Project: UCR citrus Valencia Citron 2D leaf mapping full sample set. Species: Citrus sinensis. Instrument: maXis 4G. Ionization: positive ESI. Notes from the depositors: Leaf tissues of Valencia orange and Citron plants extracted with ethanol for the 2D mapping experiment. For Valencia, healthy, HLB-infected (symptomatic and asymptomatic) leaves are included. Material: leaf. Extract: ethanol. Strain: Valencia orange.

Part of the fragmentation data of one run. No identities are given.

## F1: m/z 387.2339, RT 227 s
1) 105.0335 6
2) 117.0908 5
3) 123.1166 7
4) 149.0110 6
5) 158.0907 6
6) 163.0968 6
7) 177.0531 6
8) 207.0657 7
9) 287.0916 7
10) 323.1421 6
11) 327.1324 6
12) 348.0895 11
13) 355.3000 7
14) 368.2575 6
15) 369.2528 5
16) 375.2404 6
17) 385.2221 9
18) 387.2344 1000

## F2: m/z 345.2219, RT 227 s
1) 95.0499 43
2) 140.0472 22
3) 207.1393 20
4) 231.0531 32
5) 287.1854 23
6) 290.0704 24
7) 339.1029 20
8) 343.2094 110
9) 345.2238 1000

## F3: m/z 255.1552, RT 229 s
1) 146.9361 61
2) 237.1477 113
3) 239.1463 85
4) 255.1590 1000

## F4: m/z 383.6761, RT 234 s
1) 78.0537 41
2) 117.0947 55
3) 123.1156 53
4) 176.0428 39
5) 176.1161 53
6) 183.0560 50
7) 189.0534 44
8) 202.0186 39
9) 215.0566 41
10) 219.0238 39
11) 255.0807 44
12) 265.2201 49
13) 272.1318 55
14) 273.1454 42
15) 298.1528 55
16) 315.1230 50
17) 360.6642 60
18) 361.6791 50
19) 368.6794 44
20) 374.6741 151
21) 375.1627 55
22) 383.6761 1000

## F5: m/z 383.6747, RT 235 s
1) 101.0614 34
2) 107.0463 33
3) 130.0663 70
4) 191.0728 37
5) 193.1338 27
6) 194.9978 41
7) 220.0987 57
8) 222.0453 35
9) 243.0142 33
10) 246.9989 37
11) 254.9095 39
12) 264.0437 37
13) 266.1066 46
14) 269.0203 37
15) 285.1406 34
16) 296.1289 31
17) 298.1252 28
18) 321.1353 28
19) 374.6697 62
20) 375.1378 38
21) 375.1718 41
22) 383.6750 1000

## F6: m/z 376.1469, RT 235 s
1) 109.1076 60
2) 119.0447 68
3) 125.0919 50
4) 130.0625 94
5) 131.0682 63
6) 134.0386 79
7) 166.9484 66
8) 177.1212 66
9) 185.0653 55
10) 189.0755 58
11) 220.2623 76
12) 220.9162 47
13) 227.0875 73
14) 231.0819 94
15) 247.1091 60
16) 261.0744 81
17) 290.0755 50
18) 313.1118 76
19) 358.0247 66
20) 371.6532 76
21) 374.1594 63
22) 376.1502 1000

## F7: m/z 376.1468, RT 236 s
1) 140.0016 97
2) 170.0509 90
3) 173.0417 62
4) 181.0225 79
5) 197.0448 83
6) 216.0704 110
7) 218.1178 97
8) 221.0513 48
9) 223.0733 79
10) 225.0470 79
11) 275.1122 117
12) 286.0959 69
13) 307.1570 72
14) 315.0358 83
15) 339.0898 69
16) 346.0846 107
17) 347.0867 86
18) 372.1292 138
19) 374.1613 65
20) 376.1475 1000

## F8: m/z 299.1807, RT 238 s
1) 135.0822 37
2) 160.0470 34
3) 167.9923 45
4) 174.0573 47
5) 196.0464 39
6) 211.0692 48
7) 214.9654 45
8) 229.9622 50
9) 232.9591 34
10) 242.0523 25
11) 249.0740 36
12) 251.0167 40
13) 284.9431 28
14) 286.0436 129
15) 296.9472 48
16) 297.1666 30
17) 299.1832 1000

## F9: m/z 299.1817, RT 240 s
1) 81.0700 84
2) 111.0960 44
3) 113.0208 41
4) 123.1018 31
5) 131.0277 34
6) 136.9451 53
7) 147.0367 34
8) 177.0925 46
9) 179.0824 34
10) 191.1219 34
11) 203.1069 52
12) 213.1105 34
13) 233.0732 48
14) 234.9658 31
15) 250.1650 41
16) 251.0753 36
17) 268.0870 39
18) 269.1426 32
19) 278.9428 34
20) 286.9609 39
21) 296.1956 33
22) 299.1811 1000

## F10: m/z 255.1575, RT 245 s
1) 83.0849 78
2) 110.0932 71
3) 123.1184 87
4) 145.0471 61
5) 149.0895 58
6) 159.0042 58
7) 159.1186 104
8) 177.0496 104
9) 183.0962 100
10) 193.1421 104
11) 199.0915 61
12) 201.1585 61
13) 202.1025 87
14) 205.0027 71
15) 210.1076 65
16) 213.0017 65
17) 213.9310 84
18) 223.0367 100
19) 242.1127 100
20) 245.1108 104
21) 246.1210 84
22) 255.1559 1000

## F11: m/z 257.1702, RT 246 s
1) 147.1121 105
2) 158.0492 77
3) 189.0532 129
4) 201.0765 91
5) 207.0877 86
6) 213.0401 91
7) 220.2083 91
8) 221.1831 96
9) 238.1172 77
10) 239.1442 67
11) 257.1698 1000

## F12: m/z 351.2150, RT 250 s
1) 98.9783 101
2) 101.0592 392
3) 147.0531 76
4) 147.1160 76
5) 159.0954 80
6) 162.0674 108
7) 174.9867 97
8) 178.0519 80
9) 215.1377 90
10) 243.1433 97
11) 251.0986 97
12) 252.0165 80
13) 267.0008 76
14) 290.0916 87
15) 309.0015 101
16) 315.0804 80
17) 316.0066 83
18) 327.0041 101
19) 331.1994 87
20) 334.7282 87
21) 345.2429 104
22) 351.2108 1000

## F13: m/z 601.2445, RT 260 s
1) 147.0220 88
2) 173.0896 95
3) 219.0828 103
4) 265.9255 66
5) 267.2035 81
6) 299.0159 66
7) 377.1888 88
8) 385.1402 48
9) 389.1799 62
10) 403.0153 77
11) 412.0442 77
12) 445.5222 114
13) 492.8857 70
14) 498.0354 110
15) 500.7119 62
16) 526.1475 70
17) 558.7158 99
18) 576.4872 77
19) 601.2489 1000

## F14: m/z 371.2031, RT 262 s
1) 125.0907 101
2) 169.1536 80
3) 169.9632 56
4) 171.0294 101
5) 253.1744 83
6) 263.9997 111
7) 311.9495 80
8) 323.1140 62
9) 343.1718 62
10) 347.0679 66
11) 369.2192 101
12) 371.2066 1000

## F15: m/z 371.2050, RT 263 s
1) 99.0388 41
2) 121.0987 51
3) 173.0047 51
4) 227.0289 59
5) 282.1526 64
6) 292.1256 49
7) 334.9622 59
8) 337.8768 46
9) 368.1890 28
10) 369.2209 110
11) 371.2036 1000

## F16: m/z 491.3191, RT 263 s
1) 168.8863 127
2) 175.0742 77
3) 177.0540 109
4) 193.1040 132
5) 301.1659 59
6) 313.2105 100
7) 320.8369 68
8) 341.2064 100
9) 354.0513 73
10) 355.1933 132
11) 367.1674 123
12) 377.1790 64
13) 388.0947 86
14) 388.1646 114
15) 394.2083 86
16) 410.8853 86
17) 411.2414 100
18) 429.2339 86
19) 433.9536 100
20) 442.9095 105
21) 474.0966 109
22) 491.3187 1000

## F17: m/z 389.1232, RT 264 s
1) 115.0740 130
2) 145.0142 100
3) 145.0464 96
4) 163.0731 104
5) 165.0484 139
6) 170.0127 122
7) 177.0530 222
8) 197.0068 148
9) 277.2196 130
10) 279.1429 87
11) 305.1685 113
12) 310.1436 113
13) 331.0831 83
14) 332.0818 74
15) 340.0515 113
16) 341.0572 139
17) 359.0744 1000
18) 359.1208 96
19) 360.0796 183
20) 361.9829 130
21) 374.1036 109
22) 389.1185 926

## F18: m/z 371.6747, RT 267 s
1) 196.1191 52
2) 223.0968 41
3) 230.1125 47
4) 249.1217 45
5) 259.1210 48
6) 262.1317 62
7) 274.0571 48
8) 277.0892 49
9) 277.1192 41
10) 282.1343 51
11) 285.1360 59
12) 299.1340 44
13) 307.1770 51
14) 311.1716 53
15) 326.6614 99
16) 328.1499 103
17) 340.1669 66
18) 340.6603 78
19) 349.1906 67
20) 349.6567 67
21) 362.6771 75
22) 371.6758 1000

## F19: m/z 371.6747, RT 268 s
1) 153.0195 88
2) 163.0716 67
3) 179.0649 54
4) 207.1059 53
5) 212.1016 54
6) 227.0309 53
7) 252.1070 56
8) 256.8274 58
9) 274.0219 62
10) 298.1447 53
11) 308.2206 58
12) 313.1726 97
13) 315.0869 51
14) 319.1556 51
15) 327.6502 169
16) 343.0807 286
17) 349.6644 120
18) 350.1621 98
19) 350.6706 54
20) 358.1099 77
21) 362.6850 51
22) 371.6752 1000

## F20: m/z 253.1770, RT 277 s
1) 109.0636 68
2) 136.0146 102
3) 192.9430 37
4) 193.9923 87
5) 211.0142 56
6) 213.9200 59
7) 228.9440 34
8) 229.9494 53
9) 253.1751 1000

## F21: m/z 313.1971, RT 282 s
1) 125.0302 36
2) 145.0443 65
3) 171.9820 58
4) 183.0869 56
5) 216.1091 36
6) 270.1617 67
7) 278.2452 36
8) 313.1966 1000

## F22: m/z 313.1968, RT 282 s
1) 84.0759 15
2) 85.0251 15
3) 123.1131 45
4) 135.0769 16
5) 143.0918 62
6) 193.1359 52
7) 195.1374 16
8) 202.1049 39
9) 205.1317 15
10) 211.8858 16
11) 224.0680 15
12) 231.0532 16
13) 245.1467 20
14) 246.0319 30
15) 253.0541 17
16) 257.1288 16
17) 283.0971 24
18) 284.2677 23
19) 287.0700 18
20) 310.9608 16
21) 311.1854 44
22) 313.1970 1000

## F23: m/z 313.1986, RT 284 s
1) 102.0880 52
2) 149.0583 53
3) 170.0439 36
4) 173.0824 36
5) 173.1318 34
6) 190.0681 36
7) 194.1037 33
8) 215.0267 38
9) 254.0572 31
10) 255.0604 42
11) 256.9779 31
12) 284.6882 32
13) 285.1849 47
14) 286.9516 37
15) 293.0480 33
16) 295.1940 33
17) 299.0632 58
18) 300.0630 36
19) 304.0907 33
20) 304.1653 31
21) 305.1251 33
22) 313.1954 1000

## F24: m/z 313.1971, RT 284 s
1) 136.0160 89
2) 157.0691 144
3) 158.0726 144
4) 165.0334 173
5) 169.0080 139
6) 172.1329 114
7) 183.0274 109
8) 197.0574 144
9) 226.0592 84
10) 236.0147 89
11) 246.8819 84
12) 248.0758 99
13) 254.0190 99
14) 254.0550 856
15) 271.0574 84
16) 282.0536 653
17) 284.1032 69
18) 291.0807 114
19) 300.0585 287
20) 301.0834 94
21) 313.2005 1000

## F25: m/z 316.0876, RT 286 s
1) 121.0268 85
2) 136.0121 129
3) 149.0771 97
4) 154.0077 97
5) 154.0239 81
6) 166.0001 97
7) 169.0620 254
8) 182.0914 109
9) 207.1060 81
10) 226.0555 250
11) 254.0533 661
12) 255.0578 290
13) 281.9665 101
14) 282.0513 613
15) 283.0567 97
16) 284.0607 141
17) 297.1690 97
18) 299.0652 165
19) 299.7106 97
20) 300.0608 625
21) 301.0775 125
22) 316.0893 1000

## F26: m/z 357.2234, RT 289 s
1) 95.0475 48
2) 114.9528 40
3) 199.0432 50
4) 207.0366 72
5) 210.1047 156
6) 239.0735 34
7) 243.0039 50
8) 284.0642 40
9) 309.0482 57
10) 355.2068 30
11) 355.2372 40
12) 357.2224 1000

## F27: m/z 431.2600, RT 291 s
1) 149.1337 86
2) 232.0085 86
3) 242.9167 83
4) 275.1181 62
5) 290.9718 59
6) 302.9767 47
7) 313.1361 38
8) 313.1601 53
9) 315.0916 89
10) 401.1125 77
11) 426.9978 83
12) 428.8758 38
13) 429.2207 74
14) 429.2884 118
15) 431.2603 1000

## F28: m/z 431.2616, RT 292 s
1) 112.9861 35
2) 233.1504 56
3) 241.1237 27
4) 279.2123 42
5) 357.1670 77
6) 359.0722 29
7) 371.2368 136
8) 401.1126 73
9) 407.1107 40
10) 422.0322 33
11) 428.6647 44
12) 429.2803 67
13) 431.2607 1000

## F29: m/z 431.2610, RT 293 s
1) 127.0724 43
2) 133.0593 45
3) 145.0184 43
4) 155.0639 45
5) 209.1222 39
6) 339.0571 31
7) 344.1137 24
8) 350.1956 61
9) 357.0027 24
10) 367.0817 45
11) 369.2678 39
12) 371.2652 45
13) 372.2407 75
14) 375.3149 33
15) 379.0347 43
16) 392.0432 37
17) 393.1127 81
18) 429.2840 110
19) 431.2609 1000

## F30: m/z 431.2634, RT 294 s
1) 175.9484 50
2) 205.0552 70
3) 275.2240 35
4) 287.0297 88
5) 292.9006 59
6) 316.0478 70
7) 317.0245 59
8) 322.1046 94
9) 346.1223 44
10) 363.9204 44
11) 371.2388 73
12) 378.0202 47
13) 396.0211 117
14) 403.2267 94
15) 411.2314 70
16) 424.9818 44
17) 429.1422 97
18) 429.2407 65
19) 429.2794 100
20) 431.2648 1000

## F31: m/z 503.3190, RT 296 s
1) 104.0595 48
2) 171.0113 39
3) 202.1069 39
4) 268.0462 48
5) 289.0541 33
6) 293.9400 61
7) 326.0268 46
8) 331.2219 35
9) 403.0223 37
10) 422.1039 39
11) 434.4686 48
12) 451.9968 35
13) 467.1581 41
14) 501.3043 417
15) 503.3148 1000

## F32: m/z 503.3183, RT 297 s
1) 227.0219 11
2) 251.0672 15
3) 263.9217 13
4) 284.1784 14
5) 295.0977 17
6) 306.0165 18
7) 317.1371 10
8) 361.3883 15
9) 372.9538 13
10) 382.8574 15
11) 411.9035 14
12) 412.2084 14
13) 418.3098 16
14) 423.1694 14
15) 425.1720 17
16) 452.3918 11
17) 453.9977 10
18) 476.0544 10
19) 501.2040 18
20) 501.2967 125
21) 501.3429 14
22) 503.3172 1000

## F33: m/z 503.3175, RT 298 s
1) 99.0729 9
2) 117.0841 12
3) 225.1723 11
4) 233.1889 8
5) 269.0222 9
6) 271.9089 10
7) 302.9730 8
8) 329.1296 7
9) 329.1888 7
10) 354.1581 11
11) 359.8611 10
12) 366.4490 10
13) 423.9913 7
14) 429.2821 7
15) 435.1331 7
16) 437.0760 7
17) 467.1069 7
18) 479.2452 7
19) 483.3442 19
20) 483.3737 8
21) 501.3049 64
22) 503.3163 1000

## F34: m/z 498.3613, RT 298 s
1) 97.0583 181
2) 116.9839 286
3) 117.0863 1000
4) 118.0981 267
5) 150.0436 200
6) 169.0805 171
7) 175.1285 686
8) 193.1430 200
9) 233.1473 219
10) 233.1744 600
11) 233.9063 114
12) 234.1767 257
13) 271.0842 229
14) 331.2162 257
15) 349.2484 171
16) 406.8922 276
17) 413.2155 162
18) 433.0550 219
19) 479.8486 124
20) 483.3410 200
21) 495.2867 190
22) 498.3664 695

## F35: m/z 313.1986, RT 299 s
1) 143.9964 49
2) 149.0596 70
3) 169.1198 108
4) 202.1062 77
5) 217.1917 42
6) 236.8751 94
7) 247.9581 94
8) 311.2113 84
9) 313.1977 1000

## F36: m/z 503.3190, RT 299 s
1) 153.0555 6
2) 167.0571 6
3) 197.1031 7
4) 212.1353 7
5) 233.1773 5
6) 234.2055 6
7) 278.1295 9
8) 367.0847 6
9) 371.4593 6
10) 416.0699 7
11) 420.3623 7
12) 431.4815 6
13) 435.9956 6
14) 442.1115 8
15) 458.1499 6
16) 468.6551 14
17) 483.3604 16
18) 484.3713 7
19) 500.0979 7
20) 501.3051 50
21) 501.3496 17
22) 503.3203 1000

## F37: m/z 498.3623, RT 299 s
1) 97.0610 203
2) 115.0738 287
3) 117.0890 1000
4) 143.9526 196
5) 175.1298 364
6) 231.1510 161
7) 233.1717 497
8) 289.2033 175
9) 291.2142 182
10) 292.2224 182
11) 318.3770 196
12) 341.8237 161
13) 372.0536 196
14) 401.9246 168
15) 404.8394 210
16) 412.9477 189
17) 418.0476 224
18) 440.0224 210
19) 481.3435 154
20) 482.3490 252
21) 496.3498 266
22) 498.3588 539

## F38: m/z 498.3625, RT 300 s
1) 99.0775 90
2) 115.0702 173
3) 117.0884 1000
4) 159.1358 145
5) 175.1322 336
6) 233.1754 571
7) 247.1133 83
8) 276.1569 118
9) 289.2095 159
10) 291.2144 86
11) 306.1025 83
12) 312.7127 90
13) 313.0288 149
14) 349.2602 125
15) 463.3224 93
16) 477.3267 90
17) 480.2181 83
18) 480.7415 100
19) 481.3316 190
20) 483.3400 187
21) 496.3417 97
22) 498.3643 582

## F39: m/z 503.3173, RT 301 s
1) 102.0647 7
2) 117.0947 16
3) 202.1171 12
4) 216.0405 7
5) 218.9649 10
6) 232.1686 12
7) 261.0023 7
8) 288.0772 8
9) 299.2116 7
10) 301.1417 9
11) 336.9310 9
12) 341.0202 9
13) 360.9133 11
14) 387.2396 8
15) 399.9553 9
16) 402.2191 11
17) 433.0142 7
18) 442.1656 18
19) 501.2733 8
20) 501.3028 34
21) 503.3188 1000

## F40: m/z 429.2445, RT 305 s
1) 183.1048 104
2) 187.0945 47
3) 223.1617 76
4) 225.9817 68
5) 227.1222 50
6) 269.9117 58
7) 343.2168 79
8) 353.1577 79
9) 381.1765 79
10) 400.9858 97
11) 420.2841 101
12) 426.2404 86
13) 427.2289 76
14) 429.2433 1000

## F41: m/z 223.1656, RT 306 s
1) 83.9736 136
2) 84.9600 115
3) 148.9890 115
4) 149.0225 545
5) 150.0175 47
6) 167.0335 111
7) 172.0943 128
8) 177.0541 153
9) 179.1390 128
10) 189.0204 72
11) 190.9991 357
12) 191.9962 60
13) 198.9575 60
14) 200.9170 106
15) 200.9734 162
16) 202.0966 98
17) 207.0317 251
18) 207.1018 68
19) 208.0300 72
20) 209.0097 238
21) 219.0385 132
22) 223.1684 1000

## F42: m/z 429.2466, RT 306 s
1) 250.9757 183
2) 255.0485 131
3) 266.0404 64
4) 286.9406 72
5) 296.9312 104
6) 325.0195 116
7) 372.8492 60
8) 392.0253 92
9) 429.2489 1000

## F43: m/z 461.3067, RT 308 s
1) 194.9016 18
2) 207.0302 21
3) 234.1809 32
4) 241.1638 22
5) 265.9745 23
6) 275.9200 19
7) 307.9883 19
8) 309.1369 36
9) 312.9874 23
10) 385.1978 32
11) 401.0902 13
12) 436.6994 30
13) 444.0291 18
14) 459.2919 112
15) 459.3333 23
16) 461.3057 1000

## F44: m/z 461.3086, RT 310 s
1) 84.0780 22
2) 239.9986 15
3) 245.0779 19
4) 245.9552 18
5) 248.8625 23
6) 273.1023 19
7) 287.1708 15
8) 298.0063 23
9) 301.9304 22
10) 374.8977 22
11) 375.8700 16
12) 383.2971 40
13) 386.2611 17
14) 389.2540 37
15) 413.1471 32
16) 430.2969 16
17) 459.2940 119
18) 459.7238 24
19) 461.3063 1000

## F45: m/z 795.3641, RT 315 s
1) 111.0424 133
2) 155.0730 388
3) 173.0806 430
4) 174.0848 87
5) 201.1651 81
6) 217.1041 117
7) 221.1190 94
8) 223.1010 81
9) 261.1347 165
10) 323.1491 100
11) 327.1398 84
12) 345.1482 110
13) 389.1852 191
14) 395.0796 94
15) 433.2057 1000
16) 489.6781 110
17) 545.9529 120
18) 561.2563 275
19) 605.2715 120
20) 637.0755 87
21) 649.2994 142
22) 777.3690 149

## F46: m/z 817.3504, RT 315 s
1) 149.0557 62
2) 241.9371 39
3) 250.8611 35
4) 270.9003 35
5) 278.9424 35
6) 337.2645 33
7) 385.1453 35
8) 401.0767 37
9) 403.1378 33
10) 443.2242 37
11) 460.0038 37
12) 461.7617 35
13) 463.4255 49
14) 474.2024 78
15) 513.0797 51
16) 514.9064 51
17) 618.9453 43
18) 690.9962 45
19) 741.1333 70
20) 761.2407 35
21) 814.5220 37
22) 817.3508 1000

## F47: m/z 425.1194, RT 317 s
1) 155.1100 69
2) 207.0786 37
3) 224.9032 65
4) 224.9652 26
5) 247.9376 43
6) 269.1052 47
7) 269.1331 24
8) 363.2052 52
9) 365.0933 43
10) 377.1594 54
11) 378.1045 71
12) 393.0909 37
13) 395.0770 114
14) 396.0745 86
15) 398.0787 47
16) 410.0753 56
17) 410.1044 97
18) 414.1878 43
19) 423.2097 34
20) 425.1151 1000

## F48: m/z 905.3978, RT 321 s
1) 117.0870 29
2) 145.0464 24
3) 155.0662 22
4) 173.0752 29
5) 177.0551 23
6) 217.1079 47
7) 219.0817 31
8) 246.0157 37
9) 284.0717 24
10) 296.0344 43
11) 323.0959 22
12) 390.1684 26
13) 434.2167 22
14) 461.2968 22
15) 543.2381 25
16) 650.2860 43
17) 650.3278 22
18) 659.3304 22
19) 689.3235 22
20) 872.0795 35
21) 903.3680 38
22) 905.3957 1000

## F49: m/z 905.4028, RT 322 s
1) 270.8480 56
2) 316.0700 107
3) 346.2195 59
4) 400.8289 56
5) 423.8708 45
6) 423.9037 77
7) 456.9519 51
8) 469.7622 59
9) 501.0674 51
10) 548.0909 56
11) 606.2527 45
12) 615.2040 53
13) 639.6248 56
14) 703.2339 69
15) 731.9624 72
16) 748.1431 75
17) 784.5945 56
18) 856.4286 45
19) 866.3776 53
20) 887.1139 83
21) 901.4761 48
22) 905.3967 1000

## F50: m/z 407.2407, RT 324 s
1) 99.0787 26
2) 143.0946 47
3) 247.0297 31
4) 253.0594 25
5) 261.0990 37
6) 293.1234 56
7) 309.1669 26
8) 319.1378 50
9) 323.0623 32
10) 330.2242 41
11) 337.2100 41
12) 356.2159 29
13) 366.9050 29
14) 375.1050 37
15) 382.3735 26
16) 383.1828 43
17) 388.9553 46
18) 390.0446 29
19) 396.8609 29
20) 403.1812 34
21) 405.1971 41
22) 407.2384 1000

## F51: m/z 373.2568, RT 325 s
1) 141.0511 837
2) 195.9842 512
3) 241.0970 744
4) 291.0102 651
5) 297.1839 512
6) 304.9437 349
7) 309.0382 675
8) 322.9229 395
9) 334.9785 256
10) 343.0769 465
11) 355.0724 605
12) 371.2375 1000

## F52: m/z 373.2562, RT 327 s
1) 111.0679 47
2) 133.0981 51
3) 157.0860 30
4) 166.9752 50
5) 171.0970 34
6) 174.0943 29
7) 186.0383 30
8) 188.9239 56
9) 253.1149 57
10) 266.9283 37
11) 283.1899 27
12) 294.0392 44
13) 315.1492 27
14) 331.9031 31
15) 333.2182 33
16) 338.1017 31
17) 346.2403 29
18) 355.2847 31
19) 359.2156 41
20) 367.8287 27
21) 371.2346 163
22) 373.2527 1000

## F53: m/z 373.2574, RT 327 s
1) 98.9761 74
2) 137.0943 67
3) 139.1093 64
4) 149.0181 57
5) 170.9591 57
6) 194.0345 57
7) 255.0666 54
8) 266.9948 59
9) 267.1270 72
10) 272.9118 57
11) 275.1935 79
12) 276.0589 69
13) 278.8691 57
14) 291.1749 69
15) 302.9784 54
16) 334.2029 94
17) 343.1120 64
18) 345.1443 74
19) 357.0897 94
20) 369.1870 59
21) 371.2402 923
22) 373.2557 1000

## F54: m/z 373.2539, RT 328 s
1) 181.0840 85
2) 221.1635 88
3) 237.0213 69
4) 272.1736 72
5) 273.9797 56
6) 341.1228 100
7) 371.0810 60
8) 371.2402 1000
9) 373.2542 894

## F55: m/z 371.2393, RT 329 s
1) 101.0556 19
2) 133.0558 20
3) 159.1037 16
4) 163.0237 17
5) 177.0139 16
6) 184.0101 20
7) 217.1607 25
8) 237.9861 26
9) 255.1551 17
10) 270.1844 27
11) 293.9198 17
12) 300.1297 31
13) 335.2118 18
14) 337.9885 26
15) 339.2979 31
16) 342.4001 23
17) 343.6563 18
18) 345.2320 17
19) 361.0553 23
20) 369.2205 73
21) 369.2629 19
22) 371.2393 1000

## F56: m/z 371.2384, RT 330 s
1) 100.0796 19
2) 101.0325 18
3) 143.0934 18
4) 158.9657 34
5) 161.1277 17
6) 189.0389 26
7) 245.1557 15
8) 252.1020 43
9) 253.1063 22
10) 295.2401 19
11) 308.9213 18
12) 325.0154 25
13) 330.9643 29
14) 336.2872 14
15) 337.0990 15
16) 341.0870 22
17) 351.0803 18
18) 355.0742 26
19) 359.0700 20
20) 369.1767 22
21) 369.2707 20
22) 371.2389 1000

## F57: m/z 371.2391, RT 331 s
1) 115.0531 56
2) 188.1171 40
3) 198.0004 59
4) 232.9151 49
5) 237.0443 44
6) 245.9142 49
7) 247.9571 73
8) 250.0772 52
9) 256.1169 82
10) 269.1644 42
11) 284.1861 54
12) 285.0067 52
13) 325.1440 59
14) 329.1276 63
15) 353.1865 33
16) 369.1920 75
17) 371.2378 1000

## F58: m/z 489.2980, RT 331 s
1) 103.0511 435
2) 145.1483 333
3) 155.1022 333
4) 165.0338 319
5) 204.0631 188
6) 221.0983 275
7) 316.9477 304
8) 343.0908 319
9) 347.1026 377
10) 372.1180 232
11) 395.0053 333
12) 397.0653 304
13) 400.9893 246
14) 407.1459 203
15) 430.2842 246
16) 436.0078 246
17) 436.1919 333
18) 487.3327 1000

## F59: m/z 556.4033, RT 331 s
1) 115.0868 140
2) 116.0780 126
3) 117.0903 1000
4) 175.1342 112
5) 233.1599 231
6) 234.1322 175
7) 269.1361 189
8) 271.1494 112
9) 286.0808 119
10) 295.9632 189
11) 307.2004 196
12) 323.1519 189
13) 358.9636 140
14) 407.3123 161
15) 423.0398 140
16) 430.8855 210
17) 476.0648 196
18) 490.8550 154
19) 491.1111 147
20) 521.3372 133
21) 535.9881 133
22) 556.3999 133

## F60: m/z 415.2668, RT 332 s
1) 81.0268 70
2) 251.1461 83
3) 277.1763 66
4) 278.2630 116
5) 299.0598 83
6) 336.9427 95
7) 359.1592 66
8) 371.1959 95
9) 372.1463 141
10) 413.2456 479
11) 415.2642 1000
